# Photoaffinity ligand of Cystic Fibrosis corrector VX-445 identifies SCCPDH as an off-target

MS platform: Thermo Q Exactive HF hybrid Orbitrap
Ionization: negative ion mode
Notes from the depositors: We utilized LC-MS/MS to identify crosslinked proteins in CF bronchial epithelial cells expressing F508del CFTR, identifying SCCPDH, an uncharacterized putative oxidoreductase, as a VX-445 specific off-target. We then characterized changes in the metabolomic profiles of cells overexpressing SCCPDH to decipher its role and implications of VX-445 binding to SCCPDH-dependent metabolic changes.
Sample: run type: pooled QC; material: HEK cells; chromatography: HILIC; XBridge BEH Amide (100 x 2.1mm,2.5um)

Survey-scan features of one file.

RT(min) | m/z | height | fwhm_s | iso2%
1.29 | 403.161 | 3.4e4 | 6 | -
1.29 | 323.169 | 3.0e4 | 4 | -
1.29 | 493.013 | 2.4e4 | 11 | -
1.29 | 100.933 | 1.4e5 | 52 | -
1.29 | 349.150 | 3.6e4 | 5 | -
1.29 | 418.996 | 3.0e4 | 18 | -
1.29 | 425.006 | 2.7e4 | 7 | -
1.29 | 529.031 | 2.5e4 | 4 | -
1.30 | 375.166 | 5.9e4 | 10 | -
1.30 | 243.124 | 5.1e4 | 13 | -
1.30 | 185.118 | 4.4e4 | 5 | -
1.30 | 433.208 | 3.8e4 | 6 | -
1.30 | 167.107 | 2.8e4 | 7 | -
1.30 | 283.155 | 2.7e4 | 6 | -
1.30 | 387.166 | 2.6e4 | 9 | -
1.30 | 439.002 | 2.6e4 | 1 | -
1.30 | 525.019 | 2.5e4 | 3 | -
1.30 | 283.119 | 2.4e4 | 8 | -
1.30 | 183.004 | 1.4e5 | 3 | -
1.30 | 211.046 | 7.8e4 | 4 | -
1.30 | 211.097 | 7.7e4 | 7 | -
1.30 | 215.165 | 7.2e4 | 4 | -
1.30 | 437.023 | 4.1e4 | 16 | -
1.30 | 432.031 | 3.8e4 | 8 | -
1.30 | 199.133 | 3.6e4 | 7 | -
1.30 | 299.186 | 2.9e4 | 5 | -
1.30 | 373.150 | 2.7e4 | 8 | -
1.30 | 188.986 | 2.6e4 | 4 | -
1.30 | 519.245 | 2.4e4 | 7 | -
1.30 | 215.092 | 8.9e4 | 5 | -
1.30 | 242.038 | 8.0e4 | 4 | -
1.30 | 151.039 | 6.9e4 | 4 | -
1.30 | 477.234 | 5.2e4 | 8 | -
1.30 | 288.044 | 4.1e4 | 3 | -
1.30 | 431.228 | 3.9e4 | 7 | -
1.30 | 378.003 | 3.5e4 | 3 | -
1.30 | 139.076 | 3.0e4 | 8 | -
1.30 | 417.017 | 2.8e4 | 17 | -
1.30 | 421.172 | 2.8e4 | 6 | -
1.30 | 417.177 | 2.6e4 | 7 | -
1.31 | 99.045 | 1.1e5 | 9 | -
1.31 | 243.160 | 9.6e4 | 5 | -
1.31 | 270.208 | 4.5e4 | 4 | -
1.31 | 194.988 | 4.3e4 | 24 | -
1.31 | 285.171 | 3.3e4 | 5 | -
1.31 | 359.171 | 3.3e4 | 13 | -
1.31 | 413.005 | 2.6e4 | 18 | -
1.31 | 219.030 | 1.2e5 | 4 | -
1.31 | 361.151 | 6.5e4 | 6 | -
1.31 | 135.044 | 6.0e4 | 4 | -
1.31 | 335.135 | 5.6e4 | 3 | -
1.31 | 377.145 | 4.2e4 | 4 | -
1.31 | 201.149 | 3.8e4 | 5 | -
1.31 | 183.102 | 3.0e4 | 7 | -
1.31 | 289.041 | 2.6e4 | 4 | -
1.31 | 95.050 | 2.6e4 | 9 | -
1.31 | 463.002 | 2.6e4 | 10 | -
1.31 | 318.036 | 2.5e4 | 3 | -
1.32 | 377.003 | 1.3e5 | 7 | -
1.32 | 317.037 | 1.0e5 | 4 | -
1.32 | 423.009 | 1.0e5 | 7 | -
1.32 | 187.006 | 9.1e4 | 4 | -
1.32 | 93.009 | 6.9e4 | 4 | -
1.32 | 146.054 | 5.2e4 | 3 | -
1.32 | 144.045 | 4.9e4 | 3 | -
1.32 | 309.153 | 3.9e4 | 4 | -
1.32 | 153.091 | 3.3e4 | 7 | -
1.32 | 301.166 | 3.2e4 | 7 | -
1.32 | 479.033 | 2.7e4 | 13 | -
1.32 | 321.119 | 2.5e4 | 7 | -
1.32 | 363.043 | 1.4e5 | 3 | 15
1.32 | 301.006 | 1.4e5 | 8 | -
1.32 | 358.993 | 8.4e4 | 8 | -
1.32 | 229.144 | 7.2e4 | 6 | -
1.32 | 434.991 | 6.2e4 | 7 | -
1.32 | 283.110 | 5.2e4 | 4 | -
1.32 | 579.028 | 3.9e4 | 9 | -
1.32 | 376.024 | 3.5e4 | 7 | -
1.32 | 245.139 | 2.9e4 | 5 | -
1.32 | 111.044 | 2.7e4 | 11 | -
1.32 | 421.012 | 2.6e4 | 22 | -
1.32 | 431.192 | 2.5e4 | 8 | -
1.32 | 295.137 | 2.5e4 | 4 | -
1.33 | 121.029 | 2.4e5 | 4 | -
1.33 | 215.128 | 9.1e4 | 4 | -
1.33 | 319.140 | 3.7e4 | 7 | -
1.33 | 152.001 | 3.3e4 | 4 | -
1.33 | 345.032 | 2.5e5 | 4 | -
1.33 | 87.009 | 6.6e4 | 9 | -
1.33 | 347.135 | 5.5e4 | 5 | -
1.33 | 363.166 | 3.0e4 | 11 | -
1.33 | 407.156 | 2.5e4 | 5 | -
1.34 | 171.102 | 2.1e5 | 6 | -
1.34 | 353.014 | 1.4e5 | 4 | 55
1.34 | 375.024 | 1.3e5 | 10 | -
1.34 | 187.133 | 7.2e4 | 4 | -
1.34 | 380.033 | 6.8e4 | 4 | -
1.34 | 273.017 | 5.5e4 | 20 | -
1.34 | 315.145 | 4.9e4 | 7 | -
1.34 | 213.113 | 4.1e4 | 6 | -
1.34 | 347.171 | 3.7e4 | 10 | -
1.34 | 379.001 | 3.6e4 | 8 | -
1.34 | 501.036 | 2.7e4 | 16 | -
1.34 | 359.993 | 2.7e4 | 3 | -
1.34 | 155.071 | 6.9e4 | 8 | -
1.34 | 333.119 | 4.4e4 | 4 | -
1.34 | 155.107 | 4.2e4 | 4 | -
1.34 | 319.002 | 4.1e4 | 22 | -
1.34 | 510.989 | 3.7e4 | 9 | -
1.34 | 491.163 | 3.6e4 | 3 | -
1.34 | 456.031 | 3.6e4 | 4 | -
1.34 | 302.023 | 3.5e4 | 3 | -
1.34 | 365.024 | 2.5e4 | 14 | -
1.34 | 307.159 | 2.5e4 | 3 | -
1.34 | 199.097 | 1.2e5 | 5 | -
1.34 | 407.192 | 7.6e4 | 5 | -
1.34 | 405.016 | 4.9e4 | 20 | -
1.34 | 305.124 | 4.5e4 | 5 | -
1.34 | 257.103 | 3.4e4 | 10 | -
1.34 | 197.081 | 3.2e4 | 7 | -
1.34 | 347.029 | 3.1e4 | 4 | -
1.34 | 225.113 | 2.8e4 | 7 | -
1.34 | 495.245 | 2.5e4 | 4 | -
1.34 | 421.030 | 2.5e4 | 3 | -
1.34 | 539.271 | 2.4e4 | 9 | -
1.35 | 341.004 | 6.9e4 | 24 | -
1.35 | 429.011 | 4.4e4 | 3 | -
1.35 | 162.982 | 4.3e4 | 13 | -
1.35 | 465.018 | 3.5e4 | 45 | -
1.35 | 393.177 | 3.0e4 | 5 | -
1.35 | 421.208 | 2.9e4 | 6 | -
1.35 | 365.181 | 2.7e4 | 5 | -
1.35 | 257.005 | 2.4e4 | 14 | -
1.35 | 386.990 | 2.4e4 | 35 | -
1.35 | 420.196 | 2.4e4 | 10 | -
1.35 | 201.113 | 1.6e5 | 4 | -
1.35 | 333.156 | 9.6e4 | 5 | -
1.35 | 213.015 | 7.1e4 | 4 | -
1.35 | 97.066 | 5.2e4 | 10 | -
1.35 | 257.139 | 4.8e4 | 8 | -
1.35 | 529.030 | 2.4e4 | 12 | -
1.36 | 391.197 | 7.8e4 | 8 | -
1.36 | 227.092 | 6.4e4 | 5 | -
1.36 | 493.229 | 6.3e4 | 9 | -
1.36 | 481.229 | 4.1e4 | 7 | -
1.36 | 532.029 | 3.6e4 | 5 | -
1.36 | 379.161 | 3.1e4 | 8 | -
1.36 | 202.993 | 2.9e4 | 26 | -
1.36 | 567.266 | 2.9e4 | 6 | -
1.36 | 345.155 | 1.3e5 | 5 | -
1.36 | 317.124 | 1.2e5 | 4 | -
1.36 | 419.192 | 1.1e5 | 10 | -
1.36 | 185.081 | 9.4e4 | 8 | -
1.36 | 273.134 | 8.6e4 | 7 | -
1.36 | 317.160 | 8.5e4 | 5 | -
1.36 | 505.010 | 8.0e4 | 5 | 57
1.36 | 127.039 | 4.9e4 | 6 | -
1.36 | 271.119 | 4.7e4 | 10 | -
1.36 | 557.922 | 4.6e4 | 4 | -
1.36 | 383.015 | 3.9e4 | 19 | -
1.36 | 440.998 | 2.5e4 | 19 | -
1.37 | 241.108 | 1.0e5 | 6 | -
1.37 | 289.129 | 9.8e4 | 5 | -
1.37 | 465.234 | 4.0e4 | 8 | -
1.37 | 108.045 | 4.2e4 | 3 | -
1.37 | 269.140 | 2.9e4 | 10 | -
1.37 | 301.129 | 2.4e4 | 13 | -
1.37 | 157.086 | 4.4e4 | 14 | -
1.38 | 228.160 | 2.1e5 | 4 | -
1.38 | 255.124 | 2.6e4 | 11 | -
1.38 | 449.023 | 2.5e4 | 16 | -
1.39 | 135.970 | 6.4e4 | 4 | -
1.39 | 99.926 | 3.0e4 | 67 | -
1.39 | 125.096 | 4.3e4 | 5 | -
1.39 | 212.997 | 2.4e4 | 4 | -
1.40 | 239.129 | 4.5e4 | 4 | -
1.40 | 236.096 | 1.1e5 | 3 | -
1.41 | 214.145 | 2.4e5 | 3 | -
1.41 | 159.102 | 5.9e4 | 5 | -
1.41 | 331.140 | 4.9e4 | 7 | -
1.41 | 329.161 | 3.6e4 | 11 | -
1.41 | 227.129 | 8.0e4 | 4 | -
1.41 | 348.990 | 7.5e4 | 4 | 23
1.42 | 169.086 | 3.4e4 | 11 | -
1.42 | 321.018 | 2.5e4 | 45 | -
1.43 | 436.971 | 6.2e4 | 4 | -
1.43 | 209.004 | 4.7e4 | 12 | -
1.43 | 214.993 | 2.6e4 | 18 | -
1.43 | 160.062 | 2.4e4 | 2 | -
1.43 | 178.880 | 1.1e5 | 3 | -
1.43 | 170.985 | 8.1e4 | 3 | -
1.43 | 430.990 | 4.6e4 | 2 | -
1.43 | 200.129 | 4.3e4 | 4 | -
1.43 | 360.972 | 4.1e4 | 6 | -
1.43 | 280.992 | 4.0e4 | 2 | -
1.43 | 287.114 | 3.3e4 | 6 | -
1.43 | 482.176 | 3.1e4 | 3 | -
1.43 | 432.988 | 2.7e4 | 2 | -
1.43 | 151.039 | 2.5e4 | 3 | -
1.44 | 740.548 | 1.7e5 | 3 | 11
1.44 | 278.995 | 9.2e4 | 2 | -
1.44 | 354.993 | 4.0e4 | 2 | -
1.44 | 483.903 | 3.3e4 | 2 | -
1.44 | 458.010 | 2.8e4 | 2 | -
1.44 | 249.153 | 2.5e4 | 3 | -
1.44 | 213.076 | 2.4e4 | 15 | -
1.44 | 173.081 | 2.5e5 | 6 | -
1.44 | 106.041 | 2.5e5 | 2 | -
1.44 | 271.013 | 1.4e5 | 3 | -
1.44 | 259.119 | 9.7e4 | 11 | -
1.44 | 215.092 | 7.9e4 | 6 | -
1.44 | 180.878 | 4.7e4 | 3 | -
1.44 | 127.076 | 3.4e4 | 5 | -
1.44 | 297.171 | 3.4e4 | 4 | -
1.44 | 415.021 | 3.4e4 | 22 | -
1.44 | 303.002 | 3.3e4 | 3 | -
1.44 | 539.956 | 2.9e4 | 1 | -
1.44 | 223.020 | 2.7e4 | 19 | -
1.44 | 243.018 | 1.6e5 | 3 | -
1.44 | 377.003 | 1.2e5 | 3 | -
1.44 | 176.997 | 4.3e4 | 15 | -
1.44 | 229.108 | 3.7e4 | 10 | -
1.44 | 290.023 | 3.7e4 | 3 | -
1.44 | 269.131 | 2.6e4 | 2 | -
1.45 | 301.006 | 2.5e5 | 3 | -
1.45 | 213.025 | 1.7e5 | 1 | -
1.45 | 155.873 | 1.2e5 | 3 | -
1.45 | 797.606 | 7.5e4 | 5 | -
1.45 | 255.087 | 6.3e4 | 6 | -
1.45 | 747.520 | 2.9e4 | 4 | -
1.45 | 776.546 | 1.1e5 | 5 | -
1.45 | 171.066 | 7.6e4 | 8 | -
1.45 | 302.005 | 4.5e4 | 2 | -
1.45 | 244.017 | 2.9e4 | 3 | -
1.45 | 291.020 | 2.9e4 | 2 | -
1.45 | 471.009 | 2.7e4 | 22 | -
1.45 | 541.014 | 2.5e4 | 10 | -
1.45 | 583.025 | 2.5e4 | 4 | -
1.46 | 358.010 | 9.5e4 | 2 | -
1.46 | 552.274 | 6.2e4 | 3 | -
1.46 | 802.562 | 6.0e4 | 4 | -
1.46 | 694.431 | 4.3e4 | 3 | -
1.46 | 157.872 | 3.7e4 | 3 | -
1.46 | 409.272 | 3.2e4 | 3 | -
1.46 | 466.997 | 3.0e4 | 5 | -
1.46 | 142.992 | 2.9e4 | 30 | -
1.46 | 714.510 | 2.8e4 | 4 | -
1.46 | 203.092 | 2.7e4 | 5 | -
1.46 | 284.974 | 2.5e4 | 5 | -
1.46 | 563.016 | 2.5e4 | 15 | -
1.46 | 213.025 | 2.2e5 | 2 | -
1.46 | 509.007 | 1.9e5 | 3 | 23
1.46 | 506.289 | 1.9e5 | 4 | -
1.46 | 540.331 | 1.4e5 | 3 | -
1.46 | 528.273 | 8.0e4 | 3 | -
1.46 | 359.008 | 7.1e4 | 2 | -
1.46 | 594.342 | 6.3e4 | 3 | -
1.46 | 261.134 | 5.2e4 | 3 | -
1.46 | 554.289 | 4.4e4 | 3 | -
1.46 | 511.183 | 4.2e4 | 3 | -
1.46 | 145.086 | 3.3e4 | 15 | -
1.46 | 531.010 | 3.2e4 | 18 | -
1.46 | 364.995 | 3.1e4 | 3 | -
1.46 | 285.126 | 3.0e4 | 4 | -
1.46 | 304.964 | 2.9e4 | 4 | -
1.47 | 137.024 | 1.9e5 | 11 | -
1.47 | 186.113 | 1.0e5 | 4 | -
1.47 | 241.072 | 7.9e4 | 3 | -
1.47 | 483.152 | 7.5e4 | 3 | -
1.47 | 509.288 | 5.9e4 | 3 | -
1.47 | 478.294 | 5.4e4 | 3 | -
1.47 | 481.013 | 4.7e4 | 4 | -
1.47 | 568.363 | 4.0e4 | 3 | -
1.47 | 301.121 | 3.9e4 | 2 | -
1.47 | 513.019 | 3.5e4 | 6 | -
1.47 | 530.289 | 3.3e4 | 3 | -
1.47 | 214.025 | 2.8e4 | 3 | -
1.47 | 534.320 | 2.6e4 | 3 | -
1.47 | 523.023 | 2.6e4 | 6 | -
1.47 | 680.415 | 2.5e4 | 2 | -
1.47 | 228.966 | 2.4e4 | 6 | -
1.47 | 302.985 | 2.0e5 | 7 | -
1.47 | 167.019 | 1.1e5 | 3 | -
1.47 | 566.347 | 1.0e5 | 3 | -
1.47 | 391.289 | 7.7e4 | 3 | -
1.47 | 199.170 | 7.3e4 | 3 | -
1.47 | 362.952 | 6.7e4 | 3 | -
1.47 | 93.034 | 6.6e4 | 11 | -
1.47 | 371.059 | 5.7e4 | 3 | -
1.47 | 303.984 | 5.0e4 | 5 | -
1.47 | 566.310 | 4.1e4 | 3 | -
1.47 | 395.257 | 3.4e4 | 3 | -
1.47 | 527.035 | 2.6e4 | 6 | -
1.48 | 207.012 | 1.6e5 | 3 | -
1.48 | 572.384 | 7.5e4 | 3 | -
1.48 | 478.257 | 5.4e4 | 4 | -
1.48 | 541.334 | 4.0e4 | 3 | -
1.48 | 409.236 | 3.5e4 | 3 | -
1.48 | 477.001 | 3.1e4 | 4 | -
1.48 | 747.567 | 3.0e4 | 4 | -
1.48 | 249.078 | 3.0e4 | 4 | -
1.48 | 159.007 | 3.0e4 | 4 | -
1.48 | 287.084 | 2.9e4 | 4 | -
1.48 | 210.884 | 2.9e4 | 2 | -
1.48 | 526.352 | 2.9e4 | 3 | -
1.48 | 447.010 | 2.7e4 | 4 | -
1.48 | 510.987 | 2.5e4 | 4 | -
1.48 | 512.299 | 2.4e4 | 3 | -
1.48 | 485.338 | 2.0e5 | 4 | -
1.48 | 224.803 | 1.4e5 | 3 | -
1.48 | 248.582 | 9.9e4 | 3 | -
1.48 | 449.006 | 6.7e4 | 4 | -
1.48 | 417.000 | 5.7e4 | 4 | -
1.48 | 538.315 | 5.1e4 | 4 | -
1.48 | 185.027 | 4.5e4 | 3 | -
1.48 | 445.032 | 4.4e4 | 4 | -
1.48 | 427.005 | 4.3e4 | 4 | -
1.48 | 495.029 | 3.8e4 | 5 | -
1.48 | 273.098 | 2.9e4 | 7 | -
1.48 | 304.982 | 2.9e4 | 6 | -
1.48 | 545.025 | 2.8e4 | 7 | -
1.48 | 173.046 | 2.6e4 | 3 | -
1.48 | 159.066 | 2.3e5 | 6 | -
1.48 | 226.801 | 7.8e4 | 2 | -
1.48 | 431.016 | 7.1e4 | 4 | -
1.48 | 171.011 | 5.7e4 | 4 | -
1.48 | 463.022 | 5.5e4 | 5 | -
1.48 | 226.978 | 4.9e4 | 2 | -
1.48 | 316.739 | 4.2e4 | 2 | -
1.48 | 394.998 | 4.1e4 | 4 | -
1.48 | 444.995 | 3.5e4 | 4 | -
1.48 | 491.017 | 3.2e4 | 4 | -
1.48 | 123.901 | 3.1e4 | 4 | -
1.48 | 499.004 | 3.1e4 | 6 | -
1.48 | 252.994 | 2.8e4 | 6 | -
1.48 | 559.041 | 2.7e4 | 7 | -
1.48 | 504.273 | 2.6e4 | 3 | -
1.48 | 522.284 | 2.6e4 | 3 | -
1.49 | 434.989 | 1.0e5 | 3 | -
1.49 | 399.010 | 9.1e4 | 4 | -
1.49 | 367.003 | 8.6e4 | 4 | -
1.49 | 524.299 | 7.2e4 | 3 | -
1.49 | 115.076 | 6.7e4 | 5 | -
1.49 | 597.305 | 5.6e4 | 4 | -
1.49 | 384.994 | 4.9e4 | 4 | -
1.49 | 459.011 | 3.7e4 | 4 | -
1.49 | 477.038 | 3.1e4 | 5 | -
1.49 | 415.005 | 3.0e4 | 5 | -
1.49 | 443.016 | 2.6e4 | 13 | -
1.49 | 307.112 | 7.3e4 | 4 | -
1.49 | 381.019 | 7.1e4 | 3 | -
1.49 | 226.987 | 7.1e4 | 4 | -
1.49 | 334.997 | 5.4e4 | 5 | -
1.49 | 413.025 | 5.2e4 | 4 | -
1.49 | 199.007 | 5.0e4 | 4 | -
1.49 | 136.862 | 4.5e4 | 9 | -
1.49 | 362.992 | 3.6e4 | 3 | -
1.49 | 409.014 | 3.0e4 | 4 | -
1.50 | 132.867 | 1.8e5 | 11 | -
1.50 | 599.321 | 1.5e5 | 4 | -
1.50 | 299.016 | 3.7e4 | 4 | -
1.50 | 441.020 | 2.9e4 | 7 | -
1.50 | 363.029 | 2.9e4 | 5 | -
1.50 | 382.998 | 2.9e4 | 5 | -
1.50 | 397.013 | 2.4e4 | 9 | -
1.50 | 302.991 | 2.9e4 | 4 | -
1.51 | 126.904 | 1.1e5 | 8 | -
1.51 | 349.013 | 4.9e4 | 8 | -
1.51 | 96.969 | 3.4e4 | 11 | -
1.51 | 115.039 | 6.2e4 | 7 | -
1.51 | 285.000 | 4.2e4 | 7 | -
1.51 | 173.925 | 2.8e4 | 11 | -
1.52 | 165.019 | 1.4e5 | 12 | -
1.52 | 201.076 | 6.6e4 | 18 | -
1.52 | 127.000 | 2.8e4 | 6 | -
1.53 | 121.029 | 4.7e4 | 13 | -
1.55 | 162.838 | 5.9e4 | 6 | -
1.56 | 106.041 | 7.0e4 | 2 | -
1.58 | 145.050 | 2.4e5 | 6 | -
1.58 | 160.841 | 5.6e4 | 6 | -
1.58 | 143.071 | 7.9e4 | 8 | -
1.59 | 101.060 | 2.8e4 | 6 | -
1.60 | 100.933 | 9.9e4 | 26 | -
1.60 | 115.920 | 3.3e4 | 15 | -
1.61 | 157.050 | 3.9e4 | 5 | -
1.62 | 99.926 | 2.5e4 | 18 | -
1.64 | 262.995 | 2.5e4 | 13 | -
1.64 | 209.045 | 2.5e4 | 4 | -
1.65 | 160.069 | 4.0e4 | 4 | -
1.65 | 117.055 | 2.2e5 | 4 | -
1.66 | 373.010 | 5.7e4 | 56 | -
1.66 | 241.989 | 3.2e4 | 4 | -
1.66 | 497.024 | 3.0e4 | 32 | -
1.66 | 101.024 | 1.8e5 | 4 | -
1.66 | 419.032 | 2.8e4 | 27 | -
1.67 | 131.071 | 1.9e5 | 8 | -
1.67 | 804.578 | 1.3e5 | 12 | -
1.67 | 797.606 | 5.4e4 | 8 | -
1.67 | 743.544 | 2.6e4 | 8 | -
1.68 | 144.923 | 3.2e4 | 28 | -
